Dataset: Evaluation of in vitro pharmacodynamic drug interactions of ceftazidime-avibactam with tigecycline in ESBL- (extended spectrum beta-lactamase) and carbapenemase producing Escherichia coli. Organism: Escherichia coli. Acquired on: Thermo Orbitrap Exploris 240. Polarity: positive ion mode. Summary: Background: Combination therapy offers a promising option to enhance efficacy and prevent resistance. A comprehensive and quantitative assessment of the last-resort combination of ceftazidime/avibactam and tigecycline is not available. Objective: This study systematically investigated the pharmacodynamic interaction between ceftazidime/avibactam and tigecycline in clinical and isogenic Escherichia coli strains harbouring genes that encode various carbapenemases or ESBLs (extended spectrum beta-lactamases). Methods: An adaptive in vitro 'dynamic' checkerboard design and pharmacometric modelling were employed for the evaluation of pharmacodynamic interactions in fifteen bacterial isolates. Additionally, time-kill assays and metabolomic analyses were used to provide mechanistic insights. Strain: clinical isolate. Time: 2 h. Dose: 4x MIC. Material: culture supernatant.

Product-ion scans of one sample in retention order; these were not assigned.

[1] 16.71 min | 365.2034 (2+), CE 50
84.0809 27
127.0869 16
154.3592 10
190.3100 11
215.9039 10
228.4180 100
356.6960 11
447.2301 16
564.4993 8

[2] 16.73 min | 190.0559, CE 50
97.0133 97
125.0085 78
143.0187 97
162.0602 65
190.0570 100

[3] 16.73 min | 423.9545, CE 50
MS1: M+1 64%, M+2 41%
62.7165 30
70.0653 42
80.5666 29
94.7378 26
98.4427 29
121.1120 32
125.3945 36
228.4046 100
228.4357 69

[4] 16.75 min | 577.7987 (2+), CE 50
127.0866 57
154.1547 44
213.0734 36
228.4077 100
228.4339 86
316.5009 52
329.1516 43
360.5965 42
361.7177 40

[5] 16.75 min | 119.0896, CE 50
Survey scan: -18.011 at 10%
56.0575 29
72.0808 25
73.0840 100
93.1188 14

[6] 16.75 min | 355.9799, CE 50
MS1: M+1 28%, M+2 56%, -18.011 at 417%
58.5089 34
97.1676 31
228.3869 30
228.4078 100

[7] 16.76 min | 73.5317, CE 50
48.4364 7
56.0495 100
56.0574 39
57.0335 55
57.4245 7

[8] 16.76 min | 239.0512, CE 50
88.0959 42
98.0600 85
152.0191 74
170.0302 100

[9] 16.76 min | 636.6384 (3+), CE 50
222.4831 33
228.4137 100
675.8268 45
767.8913 72

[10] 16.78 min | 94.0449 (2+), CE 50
50.5159 9
53.0186 3
59.5211 9
62.0238 62
62.5242 5
66.3469 2
67.2596 2
71.0290 100
71.5300 7
73.5317 23
74.0330 3
82.0138 7
82.5371 28
83.0379 5
94.0452 10
97.0187 2
97.4284 2
122.4793 2
127.1653 2

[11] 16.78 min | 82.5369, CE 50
42.0338 100
62.6419 40

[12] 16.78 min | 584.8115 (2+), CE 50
187.1091 21
228.3898 28
228.4127 100
228.4597 19
355.3304 19
365.7560 21
584.8117 40

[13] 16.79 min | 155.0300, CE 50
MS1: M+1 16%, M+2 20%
84.0807 100
86.0088 93
86.0965 95
114.0033 29
132.0135 30

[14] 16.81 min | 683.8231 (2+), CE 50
228.4184 100
421.9969 19
485.7509 26
648.6902 17
704.0591 17

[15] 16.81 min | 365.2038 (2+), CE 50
84.0808 15
102.8875 16
228.4102 100
367.1952 12
377.0468 14
544.2000 12
587.9713 12

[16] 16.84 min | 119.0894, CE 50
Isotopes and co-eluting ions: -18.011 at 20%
52.8406 13
53.5967 14
56.0575 15
70.5306 13
73.0838 100
99.8334 14

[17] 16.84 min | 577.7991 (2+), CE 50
127.0874 56
129.1026 69
196.1439 39
228.4029 75
228.4335 100
577.7957 75
920.7066 39

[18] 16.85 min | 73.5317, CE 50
56.0494 100
56.0574 33
57.0334 38
69.2693 7

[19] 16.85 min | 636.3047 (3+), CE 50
228.4114 100
264.9771 16
675.3281 22
803.3912 17
1448.9327 15
1867.3678 17

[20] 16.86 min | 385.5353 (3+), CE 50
127.0863 19
129.1023 25
228.4171 100
250.3095 17
489.7585 18
511.5568 21

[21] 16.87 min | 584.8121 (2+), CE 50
129.1034 29
228.4050 100
228.4357 47
469.4810 18
584.8036 33
1077.7965 20

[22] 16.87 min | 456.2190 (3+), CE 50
143.1178 73
213.5232 45
228.4065 100
228.4336 76
246.3931 44
1165.2500 50

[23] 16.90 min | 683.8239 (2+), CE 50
143.0827 40
143.1178 54
195.0876 45
228.4013 66
228.4304 100
485.7453 59
570.4072 40
882.0946 44

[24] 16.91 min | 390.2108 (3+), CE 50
131.0800 4
169.8919 5
228.3939 11
228.4248 100
259.0144 5
1032.6952 5
1040.3198 5

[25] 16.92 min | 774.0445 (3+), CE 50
213.8986 13
217.7281 15
228.3595 18
228.4209 100
228.4850 19
426.5659 16
489.4633 14
518.3705 16
528.9081 16
594.6977 14
660.1427 13
752.7094 20
842.1559 14

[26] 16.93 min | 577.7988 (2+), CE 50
127.0875 31
128.5726 31
129.7235 27
183.5441 29
228.4211 100
258.2373 28
922.2308 33

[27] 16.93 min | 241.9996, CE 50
84.0807 68
85.0397 28
86.0962 69
112.0760 28
113.1073 26
141.1030 59
197.1646 45
225.1600 100

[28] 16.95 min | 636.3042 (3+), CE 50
167.8989 34
183.0086 28
186.7192 32
214.9081 33
228.3298 37
228.3933 100
228.4472 92
270.8389 33
292.0880 39
906.2003 38
1135.0973 40

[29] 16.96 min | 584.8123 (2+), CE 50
129.1018 44
134.9144 24
175.9165 27
187.1076 47
193.6175 28
228.4140 98
257.7694 26
584.8151 100
982.0745 29

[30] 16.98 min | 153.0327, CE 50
70.9796 100
84.0109 67
86.5648 50

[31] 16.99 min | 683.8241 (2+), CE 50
143.0815 24
143.1176 25
228.3990 49
228.4296 100
485.7494 46
517.7468 44
573.2896 31

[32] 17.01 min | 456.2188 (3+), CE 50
143.1176 15
228.4041 100
228.4369 55
230.0151 11
347.5244 10
368.7113 10
834.2646 12

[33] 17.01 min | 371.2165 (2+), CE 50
84.0810 92
110.0716 57
129.1026 38
130.0864 34
192.4422 24
228.4160 100
238.7825 26
271.7183 26

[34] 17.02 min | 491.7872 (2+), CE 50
110.0712 24
197.1278 11
228.4185 100
251.1532 9

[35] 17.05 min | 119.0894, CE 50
56.0575 20
72.0807 18
73.0841 100
74.0597 15

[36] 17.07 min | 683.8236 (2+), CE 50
204.9658 15
228.4248 100
243.6030 14
517.7463 18
518.2399 17
653.1771 16
720.2992 15
1101.1339 17
1261.0916 16

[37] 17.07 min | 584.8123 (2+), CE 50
121.9853 13
130.6441 12
136.6167 13
137.8003 12
138.7326 12
146.8139 13
155.0625 11
158.1859 12
167.3769 11
178.9955 12
183.0952 12
195.5337 12
204.3577 11
212.3790 13
216.5226 12
223.2159 12
228.4167 100
236.3815 12
239.1323 15
268.7945 13
284.5328 12
290.0259 12
293.2085 12
323.9773 13
372.2269 15
388.3733 13
420.5266 13
424.0158 12
462.1401 14
470.5038 12
486.7336 13
549.2808 12
557.0688 12
602.6268 15
636.6172 14
782.7509 12

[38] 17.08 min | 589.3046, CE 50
70.0651 26
152.0675 53
161.0519 18
180.0619 19
233.1246 14
262.1505 30
280.1612 100
306.1451 24

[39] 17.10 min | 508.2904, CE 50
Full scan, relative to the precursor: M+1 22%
58.0651 34
70.0653 49
111.0262 26
168.0688 51
178.9195 36
181.1420 30
225.1271 100
255.2972 33

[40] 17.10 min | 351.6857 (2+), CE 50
82.4451 24
190.2375 24
203.4214 26
228.4225 100
247.8614 26
301.9903 23
457.6408 24
472.5726 24
